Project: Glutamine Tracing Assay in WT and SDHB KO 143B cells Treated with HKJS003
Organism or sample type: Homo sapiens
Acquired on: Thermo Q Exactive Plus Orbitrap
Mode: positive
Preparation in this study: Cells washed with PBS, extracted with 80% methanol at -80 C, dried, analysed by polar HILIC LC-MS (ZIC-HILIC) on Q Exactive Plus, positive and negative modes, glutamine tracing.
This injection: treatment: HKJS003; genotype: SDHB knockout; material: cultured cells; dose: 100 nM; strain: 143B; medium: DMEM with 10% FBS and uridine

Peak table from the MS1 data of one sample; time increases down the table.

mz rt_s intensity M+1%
139.988 62 2.6e4 -
130.154 63 1.6e5 -
131.156 63 9.3e4 -
132.166 63 8.6e4 -
118.082 63 4.3e4 -
130.111 63 2.5e4 -
90.092 64 4.3e5 -
130.169 64 3.9e4 -
130.173 64 2.9e4 -
72.081 66 2.3e5 -
130.144 66 3.0e4 -
123.081 66 2.9e4 -
314.325 66 2.8e4 -
459.326 66 2.6e4 -
199.015 67 9.7e4 -
158.986 67 5.9e4 -
137.065 67 2.8e4 -
114.067 70 3.9e5 -
185.129 72 2.9e4 -
213.123 72 2.8e4 -
149.060 72 2.6e4 -
158.173 73 2.2e5 -
105.045 73 8.2e4 -
790.588 73 2.9e4 -
208.063 73 2.8e4 -
491.316 75 2.7e4 -
91.055 78 9.9e4 -
118.091 78 4.1e4 -
90.092 79 4.3e5 -
127.073 79 2.6e4 -
133.086 79 2.6e4 -
174.113 81 2.6e4 -
136.062 82 3.0e5 -
152.082 82 3.0e4 -
220.170 82 2.8e4 -
226.180 82 2.6e4 -
165.102 82 2.6e4 -
74.095 83 4.1e4 -
222.149 83 2.7e4 -
222.112 85 3.1e4 -
